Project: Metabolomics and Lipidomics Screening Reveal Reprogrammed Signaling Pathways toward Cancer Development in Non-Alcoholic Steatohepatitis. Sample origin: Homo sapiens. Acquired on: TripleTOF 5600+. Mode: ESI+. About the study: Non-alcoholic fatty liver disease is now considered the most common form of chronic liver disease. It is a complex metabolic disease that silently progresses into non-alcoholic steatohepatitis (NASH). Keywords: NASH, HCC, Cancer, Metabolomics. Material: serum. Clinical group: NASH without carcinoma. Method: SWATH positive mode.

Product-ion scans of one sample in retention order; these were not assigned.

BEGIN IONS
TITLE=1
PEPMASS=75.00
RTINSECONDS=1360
53.041 17
55.055 9
58.035 8
58.065 6
59.050 77
59.858 6
60.045 100
61.039 15
65.039 11
67.056 9
69.046 39
70.067 8
72.080 6
73.068 10
END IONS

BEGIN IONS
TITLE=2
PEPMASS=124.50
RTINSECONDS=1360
59.049 100
60.044 32
65.039 76
72.081 27
77.039 47
91.055 30
93.062 32
106.067 27
108.079 30
109.012 41
114.089 42
118.085 48
121.028 50
122.096 85
END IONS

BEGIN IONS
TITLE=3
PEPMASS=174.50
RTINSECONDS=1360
57.070 10
93.060 7
102.093 15
121.092 6
128.063 8
130.066 7
135.115 8
149.024 20
150.030 6
158.099 14
158.156 100
159.160 12
170.098 14
172.100 11
END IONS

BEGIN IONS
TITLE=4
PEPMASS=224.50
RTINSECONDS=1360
55.055 36
67.055 38
81.071 37
83.087 28
95.087 55
109.103 30
121.103 29
141.000 34
149.025 100
163.150 44
181.159 42
193.160 39
205.160 56
211.173 32
END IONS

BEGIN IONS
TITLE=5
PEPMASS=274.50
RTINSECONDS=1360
57.070 5
95.086 2
121.027 3
149.023 100
150.028 10
158.155 5
201.047 3
203.101 2
205.088 8
250.215 3
253.216 2
256.299 7
270.280 32
271.285 7
END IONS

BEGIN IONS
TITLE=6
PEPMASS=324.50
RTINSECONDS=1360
57.070 36
71.087 26
81.070 24
95.086 29
185.119 27
239.238 21
253.253 35
257.247 20
281.250 33
303.234 19
312.363 32
313.276 100
313.360 23
314.280 37
END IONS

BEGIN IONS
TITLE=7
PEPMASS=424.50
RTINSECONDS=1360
131.072 9
149.025 10
166.089 12
171.140 14
185.118 18
267.272 12
341.308 49
342.306 10
391.343 16
413.332 11
415.345 100
416.349 27
418.329 28
419.339 12
END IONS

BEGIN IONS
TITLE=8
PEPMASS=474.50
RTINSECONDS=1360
341.025 20
341.308 61
342.310 21
415.346 100
416.347 51
433.360 33
435.366 33
443.361 20
455.337 73
456.345 30
457.346 22
459.374 22
471.311 92
472.319 42
END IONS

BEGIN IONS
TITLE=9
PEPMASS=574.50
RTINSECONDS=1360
377.342 57
497.154 39
550.628 100
551.631 55
552.407 25
553.210 81
553.391 39
554.220 27
557.443 31
559.463 32
561.478 32
569.365 48
569.434 34
570.447 38
END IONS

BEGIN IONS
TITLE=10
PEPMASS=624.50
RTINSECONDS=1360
355.071 76
600.488 29
601.523 100
602.518 52
603.534 84
604.538 43
605.426 33
606.434 28
607.422 56
609.484 37
610.185 95
611.184 65
612.179 33
613.516 45
END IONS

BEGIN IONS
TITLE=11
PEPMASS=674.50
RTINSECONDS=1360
439.204 7
495.268 29
496.272 14
551.330 31
552.331 14
607.395 38
608.395 24
609.266 12
609.401 5
651.462 4
651.536 6
663.453 100
664.457 61
665.457 16
END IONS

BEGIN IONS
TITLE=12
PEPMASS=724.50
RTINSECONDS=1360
184.074 81
185.078 8
663.456 9
664.449 3
682.457 5
701.409 15
702.411 9
703.294 3
703.427 4
703.574 100
704.296 3
704.581 58
705.583 22
706.570 9
END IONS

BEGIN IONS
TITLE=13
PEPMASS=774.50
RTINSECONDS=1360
184.074 94
185.077 12
756.559 24
757.561 18
758.563 20
759.579 7
760.590 100
761.591 49
762.588 16
764.549 6
768.564 20
769.578 8
770.592 6
772.579 8
END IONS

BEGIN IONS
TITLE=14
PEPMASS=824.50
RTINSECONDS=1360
184.073 35
355.071 11
371.102 10
804.552 9
806.569 100
807.574 55
808.574 22
809.588 8
810.600 29
811.609 17
812.599 11
820.525 21
821.524 12
822.530 7
END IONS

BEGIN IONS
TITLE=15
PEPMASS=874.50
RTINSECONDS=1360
355.069 38
356.072 29
357.070 17
371.103 36
372.103 30
373.100 16
445.124 14
816.214 13
851.255 100
852.252 83
853.252 59
854.256 30
871.183 21
872.176 15
END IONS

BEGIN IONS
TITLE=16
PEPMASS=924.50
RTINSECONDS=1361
627.534 25
651.538 24
901.523 100
902.525 54
903.542 36
904.558 28
907.553 30
909.548 72
910.544 43
911.482 48
912.544 24
915.633 25
922.021 24
924.503 46
END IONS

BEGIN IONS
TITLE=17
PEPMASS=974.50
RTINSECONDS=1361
950.541 60
951.531 100
953.539 66
957.498 100
958.655 80
959.169 57
959.682 57
961.468 74
962.460 67
963.526 40
964.502 47
970.341 54
971.380 40
971.488 47
END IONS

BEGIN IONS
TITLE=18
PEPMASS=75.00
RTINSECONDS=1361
51.023 5
52.034 5
53.002 6
53.039 16
53.998 5
58.064 10
59.049 100
60.044 74
61.035 22
65.037 8
69.044 29
70.065 20
72.041 6
72.080 13
END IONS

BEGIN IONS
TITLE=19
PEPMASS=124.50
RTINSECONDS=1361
59.048 100
65.037 98
73.065 49
77.038 84
79.053 43
91.054 56
93.055 56
106.066 53
107.073 45
108.077 50
109.011 65
109.074 48
118.087 49
122.096 79
END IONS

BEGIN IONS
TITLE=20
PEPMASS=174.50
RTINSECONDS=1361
57.071 11
102.092 18
107.079 7
117.059 5
135.116 7
149.025 21
152.144 11
157.090 6
158.098 9
158.156 100
159.158 12
163.128 6
170.098 11
172.106 6
END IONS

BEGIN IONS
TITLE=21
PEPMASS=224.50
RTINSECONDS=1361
55.055 32
67.055 33
81.071 48
93.071 33
95.086 73
141.002 31
145.103 31
149.025 100
175.149 57
181.163 36
193.161 30
205.162 80
219.176 46
220.186 38
END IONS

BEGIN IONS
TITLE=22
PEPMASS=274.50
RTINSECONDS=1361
57.071 6
71.085 3
95.087 2
121.028 3
149.024 100
150.027 12
158.155 4
201.047 2
205.087 7
256.299 7
257.252 2
263.236 3
270.280 35
271.282 8
END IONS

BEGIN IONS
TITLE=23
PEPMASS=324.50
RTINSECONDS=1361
57.071 31
71.086 28
81.070 26
95.087 27
109.101 25
185.118 24
253.256 40
281.250 35
304.299 23
312.367 46
313.271 100
314.276 34
315.260 27
319.287 24
END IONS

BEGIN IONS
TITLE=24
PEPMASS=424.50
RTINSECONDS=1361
120.082 9
166.087 12
171.140 13
185.119 16
267.272 10
341.308 49
342.311 8
391.346 14
407.347 11
413.336 10
415.345 100
416.348 29
417.345 11
418.333 18
END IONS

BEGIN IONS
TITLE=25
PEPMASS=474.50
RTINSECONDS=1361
341.306 56
342.308 20
415.343 87
416.346 36
433.355 30
435.366 20
455.336 76
456.346 28
459.375 22
463.381 17
465.361 24
469.349 24
471.310 100
472.307 35
END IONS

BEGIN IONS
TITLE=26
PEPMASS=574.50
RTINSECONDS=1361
377.340 44
497.146 33
550.624 100
551.631 56
553.211 74
553.381 35
555.429 27
559.463 43
561.472 30
563.437 31
569.359 51
569.429 31
570.424 74
571.443 35
END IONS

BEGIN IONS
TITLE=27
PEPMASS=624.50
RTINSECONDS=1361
355.074 67
356.073 26
600.485 32
601.520 100
602.519 38
603.533 78
604.541 27
607.449 31
609.467 36
610.186 94
611.185 67
612.182 57
613.507 32
614.483 32
END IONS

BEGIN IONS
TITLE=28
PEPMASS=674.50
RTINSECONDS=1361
351.040 5
439.202 7
495.268 28
496.269 12
551.331 31
552.332 13
607.396 44
608.399 21
609.277 9
609.397 7
651.536 7
663.456 100
664.463 62
665.459 17
END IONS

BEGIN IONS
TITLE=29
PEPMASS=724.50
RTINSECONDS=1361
184.073 70
185.075 7
663.448 9
664.457 3
701.405 14
702.404 7
703.294 3
703.571 100
704.576 52
705.584 19
706.580 4
707.432 3
707.576 3
721.510 6
END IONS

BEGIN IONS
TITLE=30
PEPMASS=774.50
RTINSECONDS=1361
184.072 100
185.076 9
756.553 25
757.546 13
758.555 14
759.565 8
760.578 76
761.582 41
762.585 14
767.550 7
768.569 15
769.548 5
771.595 5
772.578 5
END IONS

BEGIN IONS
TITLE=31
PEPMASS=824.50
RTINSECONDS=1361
184.073 32
355.070 13
371.100 11
804.544 9
805.563 8
806.568 100
807.573 54
808.574 21
810.599 28
811.599 18
812.609 12
820.523 27
821.527 14
822.519 8
END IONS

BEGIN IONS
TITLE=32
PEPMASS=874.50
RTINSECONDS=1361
355.072 39
356.072 32
371.105 39
372.104 26
445.120 20
446.120 22
816.228 21
851.256 100
852.253 92
853.250 57
854.237 33
855.248 24
871.184 24
872.184 20
END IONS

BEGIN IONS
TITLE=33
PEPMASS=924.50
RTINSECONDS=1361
625.541 23
627.535 39
900.498 41
901.519 100
902.504 72
904.611 26
907.553 49
908.534 26
909.541 40
911.468 45
911.532 44
912.544 23
920.470 23
924.506 48
END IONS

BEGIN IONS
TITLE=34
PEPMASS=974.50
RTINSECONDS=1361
310.299 38
950.578 29
951.519 96
955.340 29
955.488 29
959.143 59
961.688 56
962.521 74
963.467 100
964.492 30
966.505 30
967.583 37
971.532 37
972.289 30
END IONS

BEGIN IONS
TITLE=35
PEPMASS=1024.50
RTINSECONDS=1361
307.265 29
309.289 30
820.514 36
1002.660 26
1003.172 59
1003.698 53
1007.755 92
1010.186 53
1011.004 26
1013.672 100
1014.684 40
1015.634 53
1016.764 40
1018.733 27
END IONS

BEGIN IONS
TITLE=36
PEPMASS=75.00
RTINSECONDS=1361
51.022 9
53.002 15
53.037 16
56.048 7
58.026 6
58.065 5
59.048 67
60.043 100
61.040 30
65.037 6
69.043 49
70.064 10
72.044 6
73.061 6
END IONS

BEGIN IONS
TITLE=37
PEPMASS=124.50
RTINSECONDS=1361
59.050 95
60.046 42
65.040 90
72.082 84
77.040 67
107.070 39
108.083 60
109.011 89
114.095 36
115.053 41
118.088 37
121.033 41
121.087 54
122.097 100
END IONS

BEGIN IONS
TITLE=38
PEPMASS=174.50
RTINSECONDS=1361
57.071 10
102.093 13
117.063 5
121.098 5
135.109 6
149.025 12
150.031 5
152.144 9
158.099 9
158.156 100
159.092 5
159.159 14
170.097 11
172.101 6
END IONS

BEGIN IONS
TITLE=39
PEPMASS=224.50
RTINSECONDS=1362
67.054 22
69.069 21
81.069 27
95.084 35
141.001 24
149.023 100
163.148 24
175.146 35
181.159 20
193.157 27
203.144 21
205.158 61
219.173 24
220.179 23
END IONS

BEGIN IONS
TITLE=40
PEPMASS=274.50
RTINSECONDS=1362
57.070 6
71.087 3
81.070 3
95.085 3
121.030 5
149.023 100
150.027 12
158.154 5
201.046 4
205.086 5
256.299 5
257.253 3
270.280 34
271.282 11
END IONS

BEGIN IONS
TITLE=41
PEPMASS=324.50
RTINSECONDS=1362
57.070 15
95.086 14
109.102 15
123.118 17
133.103 15
185.121 18
241.180 17
253.254 26
281.252 17
307.267 14
312.356 54
313.275 100
314.281 18
318.272 16
END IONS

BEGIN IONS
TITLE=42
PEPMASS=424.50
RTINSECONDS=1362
149.025 9
166.087 9
171.139 14
185.119 16
267.269 10
341.307 39
342.311 9
407.347 8
409.381 8
415.344 100
416.348 32
417.342 12
418.333 17
419.334 12
END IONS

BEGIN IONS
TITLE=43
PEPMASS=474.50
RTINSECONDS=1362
341.305 58
415.344 100
416.346 38
433.360 30
435.370 22
451.374 22
453.368 19
455.333 63
456.343 23
459.377 23
465.362 17
469.387 17
471.310 81
472.318 18
END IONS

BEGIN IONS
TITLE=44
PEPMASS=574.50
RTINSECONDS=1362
377.340 51
403.360 29
497.147 31
550.628 100
551.631 45
553.210 62
553.397 25
557.455 31
559.472 25
561.471 27
569.359 42
569.426 35
570.451 79
571.445 31
END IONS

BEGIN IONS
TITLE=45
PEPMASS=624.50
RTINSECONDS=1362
355.068 57
581.457 23
601.519 78
602.518 35
603.532 59
605.420 35
607.451 24
609.476 31
610.182 100
611.180 66
612.180 30
613.509 22
614.503 26
617.462 23
END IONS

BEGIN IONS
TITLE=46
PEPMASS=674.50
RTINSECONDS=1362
407.100 4
439.199 6
495.266 23
496.268 12
551.325 31
552.331 13
607.388 34
608.394 19
609.267 11
609.395 4
651.461 4
663.449 100
664.454 58
665.456 17
END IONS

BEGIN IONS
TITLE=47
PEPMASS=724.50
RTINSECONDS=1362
184.073 75
185.076 8
663.449 9
664.448 5
701.409 16
702.415 9
703.303 3
703.572 100
704.575 54
705.578 20
706.585 6
719.520 3
721.513 4
722.520 3
END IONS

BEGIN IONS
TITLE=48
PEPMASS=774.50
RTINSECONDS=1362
184.074 100
185.078 13
756.549 25
757.556 16
758.563 22
759.574 10
760.585 94
761.589 42
762.589 16
763.599 6
767.557 6
768.569 12
769.569 10
772.583 6
END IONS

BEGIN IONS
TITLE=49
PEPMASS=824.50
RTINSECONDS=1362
184.075 32
355.073 14
371.104 12
445.117 8
804.557 11
806.574 100
807.575 57
808.576 19
809.591 7
810.599 23
811.610 17
812.625 9
820.532 23
821.526 12
END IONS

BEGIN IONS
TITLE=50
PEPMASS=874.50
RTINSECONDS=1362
355.073 31
356.073 26
357.073 24
371.103 37
372.105 28
373.107 20
445.120 19
446.123 23
851.252 100
852.250 90
853.254 51
854.247 30
871.182 25
872.183 24
END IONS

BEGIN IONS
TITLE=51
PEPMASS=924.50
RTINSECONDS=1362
298.992 20
627.537 28
652.546 20
900.512 44
901.518 100
902.533 57
903.543 25
907.532 27
909.535 45
911.526 62
911.558 27
921.486 49
922.022 33
924.506 60
END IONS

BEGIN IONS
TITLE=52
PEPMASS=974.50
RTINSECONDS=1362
309.282 43
820.526 61
958.658 100
959.164 58
959.664 88
962.468 33
963.485 100
964.468 66
970.310 38
971.550 33
971.990 33
972.334 54
972.488 58
972.668 33
END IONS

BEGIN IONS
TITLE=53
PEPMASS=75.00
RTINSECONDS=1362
51.023 7
53.004 8
53.040 11
55.056 5
59.050 54
60.045 100
60.082 7
61.042 19
65.038 5
68.054 6
69.046 36
70.066 8
72.045 8
72.081 6
END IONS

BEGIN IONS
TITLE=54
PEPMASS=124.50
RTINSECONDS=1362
58.066 47
59.050 73
65.039 100
72.081 60
73.066 52
77.040 73
91.055 50
103.056 45
106.068 48
108.083 58
109.011 93
118.087 47
121.030 39
122.097 79
END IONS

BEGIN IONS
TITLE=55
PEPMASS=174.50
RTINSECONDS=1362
57.069 10
93.059 11
102.091 19
135.101 8
149.023 24
150.027 5
152.143 8
158.096 6
158.153 100
159.094 5
159.156 12
163.120 7
170.095 16
172.103 9
END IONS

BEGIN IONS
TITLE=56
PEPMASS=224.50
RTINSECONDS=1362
67.053 34
77.037 24
81.069 31
95.085 38
119.085 27
133.099 30
141.000 29
149.024 100
175.149 37
193.157 24
205.157 54
217.110 29
219.173 38
220.183 32
END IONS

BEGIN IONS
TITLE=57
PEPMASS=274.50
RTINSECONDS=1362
57.071 6
71.086 4
95.086 3
121.030 4
149.025 100
150.028 14
158.155 6
201.048 3
205.087 6
253.217 3
256.302 5
257.244 3
270.281 37
271.282 9
END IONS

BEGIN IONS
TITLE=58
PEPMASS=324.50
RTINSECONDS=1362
57.070 29
71.086 21
81.071 18
95.086 25
123.116 20
147.080 19
185.117 28
239.238 20
253.253 34
312.366 38
313.275 100
314.281 26
315.257 31
319.286 19
END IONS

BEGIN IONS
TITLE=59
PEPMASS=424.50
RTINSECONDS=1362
149.024 10
166.086 10
171.138 17
185.118 19
341.305 50
342.313 10
391.342 14
405.349 12
407.339 14
409.374 10
415.343 100
416.347 26
418.327 22
419.343 10
END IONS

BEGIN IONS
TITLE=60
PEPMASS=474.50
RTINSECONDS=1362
341.023 23
341.307 60
415.343 100
416.346 44
417.350 18
433.357 36
435.365 23
445.121 18
451.368 19
455.336 67
456.338 23
469.335 18
471.310 91
472.315 23
END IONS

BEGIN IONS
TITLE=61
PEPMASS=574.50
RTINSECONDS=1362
377.343 47
550.635 100
551.489 34
551.631 54
553.217 53
557.459 28
559.474 36
561.401 26
561.491 24
563.448 25
569.376 27
569.435 53
570.451 81
571.453 37
END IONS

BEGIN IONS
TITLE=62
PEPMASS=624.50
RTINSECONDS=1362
221.085 22
355.070 54
356.073 25
591.459 21
601.519 100
602.515 44
603.532 58
605.429 43
608.472 21
609.469 27
610.187 93
611.186 64
612.186 37
614.481 29
END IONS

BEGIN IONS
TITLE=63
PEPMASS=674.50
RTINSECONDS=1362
439.200 7
495.264 27
496.266 11
551.326 30
552.325 14
607.387 39
608.390 21
609.270 9
609.393 4
651.453 5
663.449 100
664.454 55
665.455 19
666.463 4
END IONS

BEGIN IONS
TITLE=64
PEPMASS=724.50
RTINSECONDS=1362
184.073 76
185.075 6
663.450 11
664.451 5
701.407 18
702.406 11
703.289 4
703.572 100
704.577 60
705.579 23
706.570 8
707.452 4
717.573 4
721.534 4
END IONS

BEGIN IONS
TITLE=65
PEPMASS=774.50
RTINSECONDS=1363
184.074 100
185.077 9
756.554 26
757.561 14
758.223 7
758.571 19
759.574 10
760.589 88
761.592 38
762.596 11
764.575 6
768.582 17
769.593 9
772.580 6
END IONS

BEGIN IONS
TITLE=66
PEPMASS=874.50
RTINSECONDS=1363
355.068 43
356.069 32
357.072 22
371.102 35
372.102 34
373.100 20
445.119 18
446.124 18
851.259 100
852.258 93
853.255 47
854.252 24
871.181 24
872.179 25
END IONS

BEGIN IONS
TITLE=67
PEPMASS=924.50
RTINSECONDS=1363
309.275 48
625.516 51
901.511 100
902.506 73
907.538 52
909.566 55
911.527 82
912.490 73
914.465 36
914.637 82
917.684 41
920.470 48
921.444 53
922.038 41
END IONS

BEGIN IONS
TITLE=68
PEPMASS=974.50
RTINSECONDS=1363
309.275 37
741.524 38
820.501 48
950.566 39
951.521 86
956.630 52
957.507 43
958.667 100
959.171 52
959.650 43
960.661 69
962.609 43
964.490 43
972.312 78
END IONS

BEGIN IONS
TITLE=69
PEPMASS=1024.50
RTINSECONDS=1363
309.279 95
310.284 33
820.511 36
1001.602 60
1001.736 20
1002.697 100
1008.774 60
1010.489 20
1012.824 60
1013.481 60
1014.232 40
1015.693 81
1016.617 81
1020.565 81
END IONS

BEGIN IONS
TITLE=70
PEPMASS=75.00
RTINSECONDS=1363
51.023 7
53.006 7
53.039 17
58.064 4
59.051 100
59.862 4
60.045 74
60.085 7
61.039 21
65.039 4
69.045 35
70.049 7
70.067 8
72.081 5
END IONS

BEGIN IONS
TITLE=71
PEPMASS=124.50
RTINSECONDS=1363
58.065 44
59.050 88
60.045 35
65.038 99
77.038 72
78.035 38
80.050 34
93.056 36
107.073 52
108.079 57
109.009 76
118.085 39
121.028 50
122.095 100
END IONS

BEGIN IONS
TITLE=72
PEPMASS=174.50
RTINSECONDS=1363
57.069 10
91.053 6
93.059 6
102.090 14
121.029 7
133.100 6
149.022 26
151.091 6
152.143 6
158.096 8
158.153 100
159.155 12
167.084 7
170.092 9
END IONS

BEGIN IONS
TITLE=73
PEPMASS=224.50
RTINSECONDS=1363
81.069 30
95.085 38
109.098 22
135.115 21
140.999 33
149.022 100
158.026 22
163.147 22
175.147 29
205.157 76
214.088 22
217.105 21
219.173 30
220.181 23
END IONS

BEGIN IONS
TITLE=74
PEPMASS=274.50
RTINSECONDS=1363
57.070 6
71.086 3
121.030 2
149.024 100
150.028 11
158.155 4
201.047 4
205.088 7
253.213 2
256.301 6
270.281 33
271.283 9
END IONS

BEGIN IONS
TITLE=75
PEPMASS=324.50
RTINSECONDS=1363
57.069 16
95.085 17
139.111 17
147.080 16
185.116 19
239.234 19
257.250 18
281.244 17
303.288 21
304.296 16
312.365 25
313.273 100
314.276 26
315.253 20
END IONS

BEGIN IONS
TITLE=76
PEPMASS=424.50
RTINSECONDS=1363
149.021 13
166.085 9
171.137 21
185.117 18
341.016 12
341.302 36
391.342 15
407.346 16
409.383 10
413.328 14
415.340 100
416.342 32
418.332 18
419.339 11
END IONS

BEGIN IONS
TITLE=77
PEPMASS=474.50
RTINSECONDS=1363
341.304 51
362.190 29
415.343 98
416.344 44
433.361 48
435.370 31
451.367 33
455.333 73
456.336 40
457.356 31
463.372 25
469.383 22
471.308 100
472.313 42
END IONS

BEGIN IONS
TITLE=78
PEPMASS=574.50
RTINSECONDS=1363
377.338 45
497.144 32
550.626 100
551.628 48
553.206 85
553.425 33
557.455 53
559.468 36
560.461 27
561.486 33
563.452 37
569.427 40
570.446 76
571.450 30
END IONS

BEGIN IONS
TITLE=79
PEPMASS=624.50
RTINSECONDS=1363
355.071 75
599.480 27
600.480 27
601.516 92
602.512 40
603.533 80
604.534 31
605.425 44
607.417 53
610.175 100
611.176 65
612.183 46
613.501 29
614.473 33
END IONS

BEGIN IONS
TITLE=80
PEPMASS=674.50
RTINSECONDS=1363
439.205 7
495.264 24
496.269 8
551.328 25
552.331 12
607.389 36
608.393 17
609.267 4
609.391 6
651.539 4
663.453 100
664.461 50
665.466 16
666.464 4
END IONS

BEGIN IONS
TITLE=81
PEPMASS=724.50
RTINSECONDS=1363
184.072 74
185.075 7
663.450 12
664.458 4
682.449 3
701.407 14
702.410 7
703.573 100
704.578 52
705.581 19
706.573 4
707.446 3
721.541 4
722.499 4
END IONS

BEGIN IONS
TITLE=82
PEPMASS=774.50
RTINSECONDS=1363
184.074 100
185.077 8
756.556 29
757.552 10
758.222 8
758.563 25
759.579 11
760.211 6
760.592 82
761.591 39
762.593 14
768.566 14
769.601 6
770.520 6
END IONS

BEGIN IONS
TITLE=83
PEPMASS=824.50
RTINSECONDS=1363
184.074 34
355.069 14
371.105 12
804.549 9
806.566 100
807.569 53
808.578 18
809.587 9
810.593 28
811.607 21
812.596 11
815.223 7
820.525 25
821.521 12
END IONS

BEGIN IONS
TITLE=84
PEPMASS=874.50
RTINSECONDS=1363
355.070 40
356.065 32
357.065 18
371.101 37
372.102 28
445.119 22
446.120 17
816.206 22
850.241 16
851.245 100
852.244 93
853.247 55
854.243 24
871.184 21
END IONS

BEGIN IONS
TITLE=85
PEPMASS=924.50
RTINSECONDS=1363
627.539 42
651.547 30
901.522 100
902.600 26
903.510 28
904.466 31
905.575 26
909.542 37
910.520 32
911.492 54
912.473 36
920.453 36
921.493 33
924.495 58
END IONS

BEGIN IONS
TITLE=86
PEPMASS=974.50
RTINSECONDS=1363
295.125 37
355.087 31
741.526 45
844.538 34
950.525 37
951.530 30
958.696 48
959.603 33
959.676 66
961.497 55
963.447 100
963.473 37
964.476 37
970.653 29
END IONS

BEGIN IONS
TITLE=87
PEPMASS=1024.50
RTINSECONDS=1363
309.282 31
1002.406 42
1002.711 71
1003.180 57
1003.689 43
1006.412 28
1008.671 28
1010.520 57
1013.642 43
1014.627 28
1014.726 28
1021.704 100
1022.668 29
1022.795 29
END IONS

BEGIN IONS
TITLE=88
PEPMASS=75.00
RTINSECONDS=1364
51.024 10
53.002 12
53.039 13
55.053 8
56.048 7
59.050 94
60.044 100
61.036 26
65.038 13
69.045 30
70.045 10
70.066 9
72.082 8
73.064 17
END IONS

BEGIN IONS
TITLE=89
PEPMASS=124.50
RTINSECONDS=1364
59.048 64
60.044 43
65.038 90
72.082 39
73.063 64
77.037 64
79.051 31
91.052 42
106.066 47
108.080 45
109.009 92
109.077 37
118.085 33
122.095 100
END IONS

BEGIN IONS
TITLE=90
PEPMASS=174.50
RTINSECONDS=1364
57.071 10
77.040 5
93.060 6
102.093 14
135.114 7
149.026 21
152.145 7
156.079 6
158.098 11
158.156 100
159.096 5
159.159 13
170.098 10
172.102 8
END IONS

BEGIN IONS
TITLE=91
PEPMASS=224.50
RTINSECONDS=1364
69.069 21
77.038 23
81.069 20
95.084 25
141.001 31
149.023 100
158.028 26
175.149 30
177.127 19
205.158 59
214.091 29
217.111 20
219.174 31
220.181 31
END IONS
